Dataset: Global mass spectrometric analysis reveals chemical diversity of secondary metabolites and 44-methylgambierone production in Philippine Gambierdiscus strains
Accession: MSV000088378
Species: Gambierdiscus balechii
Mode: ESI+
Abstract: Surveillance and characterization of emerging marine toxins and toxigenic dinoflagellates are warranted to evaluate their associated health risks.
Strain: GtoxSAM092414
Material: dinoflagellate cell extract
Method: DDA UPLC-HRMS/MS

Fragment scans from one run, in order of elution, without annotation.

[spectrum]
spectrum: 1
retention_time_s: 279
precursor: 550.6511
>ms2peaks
298.3445 / 1.00
299.3526 / 0.25
296.3299 / 0.22
105.0670 / 0.19
127.0701 / 0.09
220.1215 / 0.08
107.0858 / 0.08
206.1087 / 0.08
230.1104 / 0.08
129.0754 / 0.07

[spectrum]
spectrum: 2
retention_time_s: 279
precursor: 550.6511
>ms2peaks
298.3410 / 1.00
299.3490 / 0.23
296.3194 / 0.14
129.0730 / 0.11
131.0846 / 0.10
127.0701 / 0.10
222.1327 / 0.10
128.0638 / 0.10
107.0498 / 0.09
206.1145 / 0.09

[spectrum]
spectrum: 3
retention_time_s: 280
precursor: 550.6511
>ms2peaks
298.3481 / 1.00
296.3335 / 0.26
299.3526 / 0.24
107.0815 / 0.11
157.1049 / 0.11
129.0684 / 0.09
131.0916 / 0.08
105.0754 / 0.08
128.0569 / 0.08
215.0872 / 0.07

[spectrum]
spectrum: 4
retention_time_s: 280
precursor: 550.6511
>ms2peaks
298.3410 / 1.00
296.3194 / 0.25
105.0691 / 0.14
299.3490 / 0.12
163.1110 / 0.11
187.0515 / 0.10
109.0981 / 0.09
149.0654 / 0.09
107.0858 / 0.09
131.0846 / 0.09

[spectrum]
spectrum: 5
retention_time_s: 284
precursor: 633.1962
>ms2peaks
105.0691 / 1.00
129.0730 / 0.77
157.0997 / 0.64
131.0799 / 0.55
128.0592 / 0.54
143.0837 / 0.53
117.0691 / 0.47
119.0834 / 0.45
155.0854 / 0.41
168.0926 / 0.38

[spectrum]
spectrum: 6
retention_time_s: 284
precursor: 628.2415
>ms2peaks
136.0383 / 1.00
134.0576 / 0.44
117.0757 / 0.10
207.0350 / 0.09
135.0639 / 0.09
129.0707 / 0.09
404.1301 / 0.08
167.0940 / 0.07
137.0448 / 0.07
145.1026 / 0.07

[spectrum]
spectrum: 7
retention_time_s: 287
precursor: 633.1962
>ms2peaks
105.0670 / 1.00
129.0707 / 0.99
131.0893 / 0.98
143.0886 / 0.93
117.0691 / 0.88
169.1021 / 0.81
107.0836 / 0.62
119.0789 / 0.58
145.1026 / 0.56
128.0685 / 0.54

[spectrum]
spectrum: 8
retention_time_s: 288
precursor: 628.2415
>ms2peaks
136.0383 / 1.00
134.0600 / 0.51
404.1218 / 0.12
137.0448 / 0.10
119.0856 / 0.07
122.0941 / 0.06
183.1155 / 0.06
108.0471 / 0.06
109.1024 / 0.05
131.0846 / 0.05

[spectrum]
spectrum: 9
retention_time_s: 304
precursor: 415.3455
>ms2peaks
105.0712 / 1.00
129.0684 / 0.72
117.0691 / 0.63
107.0836 / 0.54
128.0592 / 0.53
115.0566 / 0.48
119.0923 / 0.48
142.0820 / 0.46
145.1001 / 0.44
103.0508 / 0.43

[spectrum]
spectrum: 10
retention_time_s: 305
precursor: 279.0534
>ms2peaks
152.0630 / 1.00
128.0638 / 0.76
153.0714 / 0.43
115.0566 / 0.33
133.0220 / 0.33
154.0755 / 0.29
170.0293 / 0.26
157.0177 / 0.23
183.0325 / 0.23
141.0644 / 0.16

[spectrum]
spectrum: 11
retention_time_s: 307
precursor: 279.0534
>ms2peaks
152.0605 / 1.00
128.0615 / 0.83
153.0688 / 0.64
170.0293 / 0.54
183.0380 / 0.51
133.0244 / 0.45
154.0704 / 0.41
115.0566 / 0.38
157.0203 / 0.34
129.0638 / 0.31

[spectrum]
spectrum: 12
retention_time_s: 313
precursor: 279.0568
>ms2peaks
152.0605 / 1.00
128.0638 / 0.97
153.0739 / 0.60
170.0293 / 0.40
133.0244 / 0.38
127.0586 / 0.35
183.0352 / 0.35
115.0566 / 0.30
107.0053 / 0.29
157.0228 / 0.29

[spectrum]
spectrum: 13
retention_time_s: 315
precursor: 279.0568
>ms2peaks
152.0630 / 1.00
128.0569 / 0.78
153.0688 / 0.68
170.0293 / 0.56
133.0220 / 0.50
115.0544 / 0.47
127.0517 / 0.44
157.0228 / 0.38
183.0352 / 0.29
171.0366 / 0.25

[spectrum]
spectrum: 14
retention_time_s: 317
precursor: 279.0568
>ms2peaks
153.0688 / 1.00
128.0592 / 0.96
152.0630 / 0.81
115.0566 / 0.55
107.0053 / 0.46
170.0320 / 0.46
129.0707 / 0.33
157.0203 / 0.29
133.0244 / 0.28
171.0393 / 0.28

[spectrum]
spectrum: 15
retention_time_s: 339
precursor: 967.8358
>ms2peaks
105.0691 / 1.00
131.0846 / 0.91
119.0856 / 0.85
117.0735 / 0.84
133.1070 / 0.40
145.1001 / 0.33
107.0858 / 0.30
129.0684 / 0.29
171.1223 / 0.24
143.0886 / 0.21

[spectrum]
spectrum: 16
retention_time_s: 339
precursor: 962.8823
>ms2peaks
131.0869 / 1.00
105.0712 / 0.89
119.0856 / 0.88
117.0691 / 0.61
133.0999 / 0.38
145.1001 / 0.37
143.0861 / 0.36
129.0707 / 0.33
159.1168 / 0.27
107.0921 / 0.25

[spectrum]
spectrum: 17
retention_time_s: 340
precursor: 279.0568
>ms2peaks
152.0630 / 1.00
128.0638 / 0.80
153.0714 / 0.60
170.0320 / 0.47
133.0173 / 0.38
107.0053 / 0.38
127.0540 / 0.36
183.0436 / 0.35
115.0588 / 0.31
141.0692 / 0.27

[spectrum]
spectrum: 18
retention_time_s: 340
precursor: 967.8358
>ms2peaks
131.0846 / 1.00
105.0712 / 0.97
117.0713 / 0.87
119.0856 / 0.66
107.0836 / 0.40
133.1022 / 0.38
159.1219 / 0.36
145.1026 / 0.36
129.0661 / 0.34
141.0717 / 0.21

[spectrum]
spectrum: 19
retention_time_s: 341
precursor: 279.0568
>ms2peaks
128.0638 / 1.00
152.0655 / 0.80
153.0739 / 0.67
107.0074 / 0.53
171.0393 / 0.52
133.0244 / 0.40
115.0544 / 0.35
170.0347 / 0.33
154.0729 / 0.27
157.0177 / 0.26

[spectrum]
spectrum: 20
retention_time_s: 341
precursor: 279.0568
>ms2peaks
152.0605 / 1.00
153.0714 / 0.74
128.0615 / 0.58
115.0522 / 0.56
171.0340 / 0.47
183.0380 / 0.45
170.0293 / 0.41
133.0196 / 0.30
107.0096 / 0.29
129.0707 / 0.29

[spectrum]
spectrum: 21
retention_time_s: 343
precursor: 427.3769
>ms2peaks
121.0991 / 1.00
105.0712 / 0.40
131.0822 / 0.30
107.0794 / 0.29
161.0662 / 0.16
139.1149 / 0.16
103.0591 / 0.15
119.0901 / 0.12
111.1206 / 0.12
129.0730 / 0.12

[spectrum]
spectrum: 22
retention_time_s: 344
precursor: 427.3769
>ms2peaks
105.0691 / 1.00
121.1059 / 0.82
107.0858 / 0.58
119.0856 / 0.39
131.0869 / 0.28
175.0740 / 0.25
103.0508 / 0.21
109.1003 / 0.20
129.0754 / 0.18
139.1149 / 0.18

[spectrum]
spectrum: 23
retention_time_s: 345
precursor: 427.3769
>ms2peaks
105.0712 / 1.00
121.0991 / 0.71
107.0879 / 0.62
119.0856 / 0.43
149.0978 / 0.39
129.0730 / 0.37
109.1003 / 0.32
175.0740 / 0.31
131.0846 / 0.31
137.0975 / 0.30

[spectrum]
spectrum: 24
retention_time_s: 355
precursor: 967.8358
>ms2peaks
105.0691 / 1.00
117.0691 / 0.94
131.0846 / 0.87
119.0856 / 0.84
145.1001 / 0.38
129.0661 / 0.36
133.0999 / 0.32
107.0836 / 0.30
143.0861 / 0.30
121.0991 / 0.23

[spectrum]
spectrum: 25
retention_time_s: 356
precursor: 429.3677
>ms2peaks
105.0691 / 1.00
137.0951 / 0.75
119.0834 / 0.70
107.0836 / 0.70
122.0715 / 0.58
165.0926 / 0.53
128.0615 / 0.37
149.0953 / 0.33
129.0707 / 0.32
135.0758 / 0.28

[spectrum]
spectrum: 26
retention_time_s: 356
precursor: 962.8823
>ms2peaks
105.0691 / 1.00
119.0856 / 0.92
131.0846 / 0.77
117.0713 / 0.53
145.1026 / 0.42
129.0684 / 0.36
133.1022 / 0.35
159.1168 / 0.30
107.0858 / 0.28
143.0837 / 0.23

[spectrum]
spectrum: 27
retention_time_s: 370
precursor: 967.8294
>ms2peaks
105.0670 / 1.00
119.0834 / 0.91
131.0846 / 0.78
117.0691 / 0.63
133.1022 / 0.37
145.1001 / 0.33
129.0661 / 0.25
107.0836 / 0.24
143.0837 / 0.22
121.1013 / 0.20

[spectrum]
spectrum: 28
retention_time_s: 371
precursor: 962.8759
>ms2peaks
105.0691 / 1.00
119.0856 / 0.99
131.0869 / 0.83
117.0691 / 0.76
145.1026 / 0.42
133.1022 / 0.42
143.0837 / 0.26
129.0707 / 0.25
159.1168 / 0.24
107.0858 / 0.22

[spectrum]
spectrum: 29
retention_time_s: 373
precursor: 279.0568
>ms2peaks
152.0605 / 1.00
128.0615 / 0.81
153.0688 / 0.39
115.0544 / 0.38
133.0220 / 0.37
170.0266 / 0.34
129.0684 / 0.21
127.0517 / 0.21
183.0325 / 0.20
151.0529 / 0.18

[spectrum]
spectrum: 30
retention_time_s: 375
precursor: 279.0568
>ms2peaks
152.0630 / 1.00
128.0615 / 0.85
153.0688 / 0.41
170.0266 / 0.34
183.0380 / 0.34
129.0684 / 0.33
133.0220 / 0.32
127.0517 / 0.31
157.0126 / 0.23
115.0588 / 0.21
